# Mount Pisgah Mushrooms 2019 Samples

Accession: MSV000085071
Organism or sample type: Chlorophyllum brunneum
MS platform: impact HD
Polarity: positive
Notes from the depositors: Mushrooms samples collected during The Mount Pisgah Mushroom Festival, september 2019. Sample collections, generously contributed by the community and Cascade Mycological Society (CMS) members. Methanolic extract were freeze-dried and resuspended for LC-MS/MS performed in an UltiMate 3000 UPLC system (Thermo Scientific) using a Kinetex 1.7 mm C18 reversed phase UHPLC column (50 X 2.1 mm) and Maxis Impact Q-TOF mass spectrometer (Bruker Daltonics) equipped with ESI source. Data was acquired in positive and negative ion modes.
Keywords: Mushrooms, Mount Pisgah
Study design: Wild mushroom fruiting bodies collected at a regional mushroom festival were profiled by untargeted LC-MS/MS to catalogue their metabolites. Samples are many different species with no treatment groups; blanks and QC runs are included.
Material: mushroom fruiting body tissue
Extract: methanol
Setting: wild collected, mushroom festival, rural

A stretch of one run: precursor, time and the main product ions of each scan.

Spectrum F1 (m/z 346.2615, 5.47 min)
346.2608 100
81.0369 15
95.0556 12
170.1339 7
159.0928 6
184.1512 6
93.0400 5
107.0577 5
88.0816 5
135.0908 4
109.0737 3
133.0719 3
91.0259 3
156.1150 3

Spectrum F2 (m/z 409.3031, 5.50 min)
391.2921 100
145.0767 94
409.3004 89
157.0778 85
197.1131 75
239.1631 73
267.1589 68
185.1115 65
223.1304 62
171.0950 59
238.1551 58
159.0932 58
256.1662 58
147.0921 58
143.0603 55
169.0805 55
209.1144 54
133.0760 53

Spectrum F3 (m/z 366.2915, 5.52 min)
86.0284 100
104.0412 31
87.0123 20
95.0556 15
81.0377 10
109.0726 6
133.0757 5
93.0393 5
91.0239 4
263.2227 4

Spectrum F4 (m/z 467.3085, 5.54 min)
467.3095 100
465.2903 23
449.3001 11
184.0533 6
185.0789 5
404.2375 5
186.0845 4
450.2974 4
464.3222 4
446.3020 4
447.2762 4
140.0417 3
150.0327 3
127.0046 3
406.2925 3
153.0602 3
420.2849 3
268.1439 2

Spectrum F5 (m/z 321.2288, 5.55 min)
321.2286 100
179.1205 47
123.0533 29
265.1669 20
135.0569 14
109.0374 12
107.0560 10
124.0577 9
95.0548 8
303.2183 7
193.1010 7
319.2828 7
161.0717 7
177.1007 6
279.1851 6
133.0725 5

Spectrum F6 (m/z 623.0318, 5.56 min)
623.0316 100
321.2283 89
540.0036 83
322.2323 43
477.9846 28
558.0148 24
475.9878 17
393.9634 17
455.9851 16
413.9716 14
541.0045 13
415.9654 9
522.3861 8
331.9429 7
323.2376 6
289.9332 6
184.0534 5
351.9507 4

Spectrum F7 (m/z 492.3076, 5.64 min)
492.3083 100
428.3074 97
429.3096 35
136.0473 10
122.0308 9
477.2830 9
148.0497 8
344.2094 6
430.3138 6
194.0579 6
222.0922 6
401.2827 4
150.0656 4
126.0647 4
478.2848 4

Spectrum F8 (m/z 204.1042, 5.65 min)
158.0939 100
98.0668 35
102.0246 12
84.9272 11
116.0408 7
151.0279 6
118.0344 6
144.0532 6
88.0055 5
114.9349 5
188.0242 5

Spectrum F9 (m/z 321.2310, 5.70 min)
179.1228 100
123.0533 70
265.1646 44
321.2316 41
135.0562 12
180.1245 12
109.0359 9
119.0589 8
137.0678 7
147.0908 7
109.0727 7
303.2208 6
107.0563 5
247.1554 5
95.0574 5
266.1780 4

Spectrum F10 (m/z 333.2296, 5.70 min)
179.1222 100
123.0535 61
279.1825 21
303.2196 11
95.0551 10
180.1231 9
107.0566 7
121.0729 6
137.0713 6
109.0362 5
161.1106 5
149.1073 5
147.0932 4
105.0407 4
79.0221 4

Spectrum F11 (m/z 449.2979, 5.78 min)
449.2984 100
172.0756 6
154.0633 5
184.0548 5
337.2644 5
447.2812 4
98.9535 4
431.2826 2
95.0576 2
140.0441 2
69.0369 2
154.9865 2
158.0640 2
185.0735 2
83.0171 2
296.1607 2
337.2002 2
190.0894 2

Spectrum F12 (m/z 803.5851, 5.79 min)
184.0524 100
146.9569 62
449.3007 47
491.3711 43
481.3267 42
621.4866 26
749.5159 24
450.3060 21
479.2722 21
451.3102 18
599.5045 18
575.4986 17
625.5273 16
613.4769 16
343.2166 15
467.3057 13
600.5065 13
654.4146 13

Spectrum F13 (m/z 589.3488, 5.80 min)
491.3693 100
492.3707 42
109.0731 35
229.1271 21
155.0826 17
263.2218 11
173.0963 10
337.2659 8
95.0554 8
493.3737 7
245.2076 7
161.1094 6
154.9884 5
81.0371 4
123.0884 4

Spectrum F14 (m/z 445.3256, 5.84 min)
443.3250 100
425.2970 33
427.3124 19
205.0682 17
379.2910 14
255.1599 11
149.1082 9
135.0936 9
426.3029 8
189.0711 7
131.0581 7
121.0735 7
109.0706 6
409.3053 6
301.1646 6
223.0807 6
385.3070 6
105.0409 6

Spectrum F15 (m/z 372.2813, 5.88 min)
108.0157 100
110.0320 66
136.0137 60
192.0820 21
372.2827 19
109.0733 18
178.0659 16
206.0983 15
220.1147 14
95.0562 13
109.0204 8
81.0365 7
137.0165 7
119.0608 7
290.2000 7
93.0394 7
97.0345 7
133.0772 7

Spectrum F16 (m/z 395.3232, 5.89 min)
157.0774 100
211.1288 90
251.1642 82
253.1790 61
183.0962 55
209.1144 53
197.1136 52
199.1297 50
159.0944 48
69.0364 44
377.3103 42
293.2118 38
223.1310 37
195.0960 37
171.0943 36
213.1452 36
155.0620 33
83.0536 33

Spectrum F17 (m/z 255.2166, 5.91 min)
197.0871 100
172.0755 23
198.0928 21
107.0569 20
185.0868 16
135.0939 15
97.0347 14
83.0532 13
211.1030 13
199.1015 12
149.1064 12
95.0555 10
69.0371 10
171.0711 9
206.0358 6
121.0736 6
213.1163 6
159.0680 6

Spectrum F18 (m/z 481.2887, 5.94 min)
481.2881 100
355.2154 43
356.2187 9
479.3452 4
373.2266 2

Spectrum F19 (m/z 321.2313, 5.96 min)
179.1216 100
321.2313 51
123.0535 35
265.1660 15
180.1256 12
109.0364 11
135.0548 8
95.0553 8
119.0584 7
107.0566 7
193.1383 7
303.2190 7
109.0731 6
131.0605 5
93.0395 4
133.0745 4
191.1225 4
81.0374 4

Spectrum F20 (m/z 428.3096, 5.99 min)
120.0534 100
166.0638 42
121.0570 10
149.0357 5
103.0243 5
167.0668 4

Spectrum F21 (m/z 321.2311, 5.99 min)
179.1221 100
123.0535 34
321.2306 30
265.1650 17
180.1250 10
109.0357 6
135.0554 6

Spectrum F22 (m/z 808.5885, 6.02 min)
808.5872 100
379.2736 90
146.9575 85
625.5173 74
749.5123 67
451.3133 50
626.5206 32
750.5162 32
603.5349 28
380.2764 18
453.3286 17
452.3160 15
359.1374 14
604.5388 12
247.0785 12
86.0648 8
471.1948 8
751.5180 7

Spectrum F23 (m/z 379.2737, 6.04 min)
379.2724 100
100.0458 31
157.0776 12
377.3085 12
337.1958 10
250.1545 8
319.1839 6
235.1313 5
95.0541 5
105.0401 5
252.1652 4
83.0550 4
159.0926 4
251.1559 4
281.2107 4
236.1409 4
226.1491 3
276.1643 3

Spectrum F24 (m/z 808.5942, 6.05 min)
359.1374 100
247.0785 88
471.1944 56
451.3133 56
135.0160 27
583.2505 26
379.2734 21
360.1411 19
452.3163 17
695.3056 16
472.1984 13
453.3276 13
248.0816 12
584.2549 8
184.0528 7
696.3091 5
380.2771 4
808.5867 4

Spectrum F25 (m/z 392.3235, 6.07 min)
392.3233 100
172.0903 26
174.1058 6
173.0953 4
252.1600 4
267.1829 3
158.0737 2
268.1898 2
159.0922 2
249.1481 2
377.2989 2
146.0725 2
120.0543 2
145.0762 2
266.1769 2
155.0613 2
375.2976 2
147.0823 1

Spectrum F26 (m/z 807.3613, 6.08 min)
146.9572 100
625.5162 75
749.5117 65
184.0524 52
626.5194 36
207.9792 29
750.5136 29
603.5370 27
359.1359 25
604.5381 15
247.0797 13
471.1947 11
86.0647 11
807.3586 11
135.0162 8
804.5479 7
627.5289 7
621.4846 7

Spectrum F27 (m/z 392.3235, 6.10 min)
392.3229 100
172.0903 21
174.1070 6
173.0943 4
252.1594 4
267.1828 3
155.0616 3
158.0733 2
268.1920 2
147.0893 2
249.1447 2
95.0548 2
120.0540 2
119.0587 2
377.2996 2
375.2984 2
212.1268 2
238.1490 1

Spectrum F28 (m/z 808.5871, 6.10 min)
808.5883 100
184.0522 99
146.9575 78
625.5181 67
749.5131 66
626.5181 27
750.5175 26
603.5353 26
207.9788 25
604.5369 13
247.0780 8
751.5200 8
577.5187 8
627.5242 8
86.0644 6
806.4962 6
805.5490 6
359.1382 5

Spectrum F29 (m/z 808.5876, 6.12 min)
184.0531 100
808.5840 77
146.9574 74
625.5168 68
749.5123 56
626.5196 28
603.5346 26
207.9790 26
750.5148 22
604.5396 12
751.5161 8
86.0646 8
627.5255 7
806.5087 6
805.4684 6
359.1394 5
247.0795 5
621.4862 5

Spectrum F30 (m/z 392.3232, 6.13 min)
392.3223 100
172.0900 20
173.0957 7
174.1063 7
267.1836 3
235.1293 3
158.0734 3
81.0377 3
159.0951 3
145.0775 3
249.1523 3
157.0720 3
250.1567 3
377.3059 2
161.1092 2
252.1613 2
237.1478 2
69.0350 2

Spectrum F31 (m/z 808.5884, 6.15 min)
184.0525 100
146.9575 68
808.5866 65
625.5175 50
749.5111 47
626.5209 30
207.9793 25
750.5165 23
603.5340 22
604.5380 10
751.5207 7
86.0637 6
627.5199 5
806.4727 4

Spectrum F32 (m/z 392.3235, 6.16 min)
392.3236 100
249.1475 19
375.2960 19
267.1615 17
172.0909 17
223.1302 15
241.1413 15
227.1254 13
221.1141 13
209.1141 12
157.0776 10
251.1641 10
224.1344 8
183.0967 8
197.1140 8
174.1058 7
235.1313 7
239.1287 6

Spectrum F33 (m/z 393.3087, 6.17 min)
223.1306 100
227.1257 95
267.1606 93
249.1471 90
209.1135 88
172.0904 80
241.1427 56
221.1144 54
197.1125 52
157.0777 51
251.1645 49
195.0975 46
375.2941 43
305.2152 40
235.1286 38
211.1268 33
69.0364 29
239.1257 29

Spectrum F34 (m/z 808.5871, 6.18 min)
184.0525 100
808.5861 79
146.9570 64
625.5161 52
749.5115 48
626.5204 24
750.5157 22
603.5339 22
207.9800 16
86.0644 9
604.5395 8
751.5191 7
627.5279 6
805.4606 5
605.5439 5
599.5128 4
806.4736 4

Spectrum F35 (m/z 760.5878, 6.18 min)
184.0525 100
575.5010 17
599.5037 11
491.3689 6
185.0559 6
576.5065 6
600.5057 6
760.5887 6

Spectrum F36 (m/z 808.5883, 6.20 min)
184.0522 100
808.5875 98
146.9576 90
625.5185 73
749.5129 61
626.5179 35
603.5327 30
750.5186 27
207.9788 22
604.5367 12
86.0650 11
627.5229 10
751.5158 8
465.2299 6
164.9682 4
806.5034 4
805.4637 4

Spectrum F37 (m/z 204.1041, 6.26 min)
158.0943 100
98.0662 21
116.0447 9
102.0261 6
159.0663 6
88.0077 6
159.0989 5
118.0388 4
141.0322 4
175.1055 4

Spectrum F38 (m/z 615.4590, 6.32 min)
615.4591 100
319.2124 19
597.4485 10
598.4513 5
320.2165 4
599.4482 1
613.4443 1
301.2005 1

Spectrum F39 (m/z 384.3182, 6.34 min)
105.0408 100
122.0695 22
384.3183 11
148.0523 8
106.0433 7
204.1183 6

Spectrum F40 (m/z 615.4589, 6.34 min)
615.4587 100
597.4482 36
319.2123 16
598.4509 13
599.4542 4
320.2189 4
613.4331 2
301.2071 2

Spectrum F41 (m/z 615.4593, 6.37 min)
615.4594 100
319.2129 17
597.4483 11
598.4510 5
321.2305 5
320.2183 3
613.4426 1
599.4715 1
302.2077 1
95.0535 1

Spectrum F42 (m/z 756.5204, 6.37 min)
597.4863 100
184.0526 96
598.4897 46
599.5012 30
575.5032 16
600.5039 10
337.2632 10
263.2225 9
317.2361 6
576.5074 5
163.1253 4

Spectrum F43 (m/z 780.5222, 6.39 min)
184.0526 100
639.4989 42
359.2486 24
640.5024 21
303.2197 15
599.5013 6
360.2523 5
175.1264 5
641.5081 4

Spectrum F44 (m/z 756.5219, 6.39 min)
184.0523 100
597.4872 66
599.5018 36
598.4900 34
575.5010 20
600.5058 10
337.2628 9
263.2226 9
576.5085 5
95.0554 5
317.2347 4

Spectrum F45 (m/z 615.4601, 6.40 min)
615.4595 100
597.4480 70
598.4503 31
319.2130 19
321.2316 13
599.4570 7
613.4561 6
301.2018 4
613.3610 4
191.0173 3

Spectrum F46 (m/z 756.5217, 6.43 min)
184.0526 100
597.4872 65
599.5035 39
598.4916 36
575.5016 23
600.5044 13
263.2208 8
337.2632 7
576.5085 6
601.5122 4
135.0902 4

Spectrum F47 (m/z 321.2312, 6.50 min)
123.0532 100
265.1647 81
321.2313 56
179.1226 28
135.0550 15
137.0727 12
109.0355 12
266.1701 11
303.2210 11
95.0557 9
107.0578 9
133.0748 8
124.0584 7
119.0575 7
139.0894 6
121.0741 6
279.1768 6
180.1232 6

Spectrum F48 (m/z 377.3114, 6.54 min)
157.0777 100
377.3095 61
159.0935 42
375.2980 20
149.1105 13
249.1476 12
197.1130 12
250.1527 12
142.0520 11
235.1288 8
237.1451 8
121.0724 7
236.1356 7
95.0550 7
253.1788 6
225.1509 6
251.1633 6
158.0809 6

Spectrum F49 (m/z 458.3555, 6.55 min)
458.3553 100
156.1150 24
178.0990 12
157.1191 3
179.1016 2
303.2161 1

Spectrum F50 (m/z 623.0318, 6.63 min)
623.0314 100
540.0027 77
477.9847 28
558.0119 20
393.9631 15
475.9890 14
331.9425 13
415.9646 12
455.9829 12
413.9710 10
541.0031 9
140.0427 6
351.9487 5
287.9356 4

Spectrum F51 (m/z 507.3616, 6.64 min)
507.3612 100
195.0793 11
313.2619 4
251.1106 4
85.0685 1
505.3597 1
283.2469 1
196.0818 1
163.0531 1
464.3362 1
505.2792 1
365.0943 1
505.4296 1
447.2939 1
95.0552 1
505.1964 1
169.0343 1
205.0675 1

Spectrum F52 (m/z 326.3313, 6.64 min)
326.3294 100
256.2486 62
257.2516 9
285.2615 6
282.3025 5
130.0999 4
165.0922 4
280.0872 3
145.0990 3
211.0731 3

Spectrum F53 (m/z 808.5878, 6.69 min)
184.0525 100
146.9574 58
808.5876 54
625.5180 43
749.5131 39
603.5329 16
750.5182 15
626.5210 15
604.5369 7
207.9797 7
86.0652 6
185.0564 5
627.5217 5
751.5159 5

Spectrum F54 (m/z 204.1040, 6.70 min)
158.0941 100
98.0664 44
102.0248 13
84.0138 7
88.0072 6
133.0521 6
84.9962 5
161.0577 5
69.0361 5
144.0536 5
85.0576 5
115.0266 5
159.0678 5
159.0983 5
116.0840 5
163.0070 5

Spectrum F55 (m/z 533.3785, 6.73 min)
533.3779 100
195.0782 9
531.4193 8
282.2651 8
530.4245 8
251.1083 6
169.0658 6
531.3483 5
531.2543 5
123.0149 4
95.0539 4
327.1358 3
181.0592 3
140.0440 3
365.0935 3

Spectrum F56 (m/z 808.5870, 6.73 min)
184.0527 100
808.5858 78
146.9578 74
749.5132 58
625.5168 54
626.5224 27
603.5357 25
750.5152 25
604.5376 8
86.0653 8
207.9800 5
751.5267 5
627.5303 4
185.0555 4

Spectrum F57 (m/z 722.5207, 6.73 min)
621.4847 100
599.5030 58
722.5212 52
622.4885 40
719.4670 31
600.5065 28
720.4648 26
578.5234 19
120.9386 18
623.4938 10
579.5259 10
263.2230 9
123.0903 8
184.0535 7
549.4818 5
625.5147 5
81.0370 5
577.5173 5

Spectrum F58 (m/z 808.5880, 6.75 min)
184.0523 100
146.9574 82
808.5863 82
625.5157 58
749.5118 58
626.5200 28
603.5347 25
750.5167 24
604.5377 10
86.0649 7
207.9785 7
627.5242 7
751.5186 6
465.2324 5

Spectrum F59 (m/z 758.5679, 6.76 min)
184.0524 100
599.5024 20
575.5020 13
600.5043 8
185.0557 7
615.4991 5
576.5056 5
758.5727 5

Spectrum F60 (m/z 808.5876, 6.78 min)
184.0527 100
808.5874 89
146.9574 86
625.5156 69
749.5141 58
626.5208 31
750.5161 28
603.5352 27
86.0644 12
604.5370 12
207.9796 11
627.5251 8
465.2322 6
185.0552 6
751.5200 6
164.9712 4

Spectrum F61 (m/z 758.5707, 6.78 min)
184.0525 100
599.5027 21
575.5020 10
600.5054 7
185.0556 6
758.5751 5

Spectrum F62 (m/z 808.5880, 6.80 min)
184.0528 100
808.5868 84
146.9574 77
625.5178 65
749.5135 48
626.5219 27
750.5151 23
603.5355 21
604.5352 12
207.9796 7
86.0649 7
627.5269 6
185.0557 5

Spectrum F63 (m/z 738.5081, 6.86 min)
736.5372 100
163.9853 96
597.4861 60
738.5113 52
601.5166 45
575.5021 40
120.9388 34
599.5001 34
598.4888 30
695.4644 29
184.0513 19
576.5033 18
600.5046 14
461.1973 12
602.5180 12
696.4683 11
619.4682 11
595.4691 10

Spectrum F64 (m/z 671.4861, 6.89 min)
671.4857 100
575.4995 7
335.2097 7
576.5026 3
669.4853 3
483.3668 3
639.4660 3
184.0531 3
467.3648 2
543.3711 2
669.4256 2
391.2328 2
381.2080 2
336.2121 2
571.4713 2
623.0365 2
561.3721 2
668.4818 2

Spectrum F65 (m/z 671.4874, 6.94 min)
671.4865 100
335.2083 7
391.2413 5
393.2546 2
575.5041 2
336.2095 2
669.4491 1
337.2629 1
571.3937 1
669.3557 1
109.0734 1
392.2368 1
531.3709 1
532.3709 1
81.0377 1
337.2253 1
531.3372 1
572.4018 1

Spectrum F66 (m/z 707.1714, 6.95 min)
705.5296 100
707.1736 85
551.3277 15
607.3985 11
495.2570 10
613.4837 10
337.2618 9
367.2390 9
531.4028 7
704.4776 7
663.4554 7
277.2041 6
705.6136 6
356.0649 5
704.5932 5
357.0591 5
133.0762 4
611.4865 4

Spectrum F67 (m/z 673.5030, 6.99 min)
673.5026 100
393.2526 25
671.4877 22
394.2580 6
670.4758 4
575.4975 4
335.2078 3
391.2377 2
576.5169 1
336.2134 1
95.0536 1

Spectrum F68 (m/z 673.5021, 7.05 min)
673.5026 100
393.2534 17
533.4519 8
671.4852 6
394.2581 5
670.4726 4
575.4991 2
351.2377 2
534.4518 2
576.5131 2
197.1705 2
337.2617 1
303.2184 1
671.5510 1
319.2182 1
321.2307 1
671.3666 1
333.1901 1

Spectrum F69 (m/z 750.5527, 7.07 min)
750.5519 100
496.3204 1

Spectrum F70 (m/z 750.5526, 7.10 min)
750.5522 100
496.3200 1

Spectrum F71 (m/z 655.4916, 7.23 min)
655.4919 100
282.2654 6
638.6072 4
303.2195 4
319.2139 3
300.2789 3
264.2567 2
639.6128 2
337.2613 2
375.2444 1
620.6033 1
304.2221 1
320.2157 1
252.2541 1
653.4604 1
119.0580 1
265.2614 1
283.2691 1

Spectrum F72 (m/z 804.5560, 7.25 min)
146.9575 100
621.4855 61
804.5543 57
745.4825 45
746.4831 28
622.4919 27
599.5029 22
625.5211 18
623.4997 16
749.5098 12
86.0658 12
600.5073 11
575.5020 9
603.5312 9
747.4947 9
184.0519 7
717.4445 6
465.2339 5

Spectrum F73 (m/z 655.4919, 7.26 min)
655.4925 100
303.2193 64
282.2646 36
653.4759 26
638.6065 21
304.2214 13
300.2758 13
337.2626 13
264.2537 11
179.1222 8
319.2142 8
377.2613 7
375.2440 6
620.6031 6
283.2676 6
265.2453 6
305.2321 5
395.2693 5

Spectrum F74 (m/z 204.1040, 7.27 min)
158.0942 100
98.0667 27
102.0259 11
159.0966 11
118.0370 10
160.0557 9
84.9969 9
88.0086 9
74.0264 8
116.0437 5
143.0485 5
170.0590 5
188.0190 5
146.0339 4
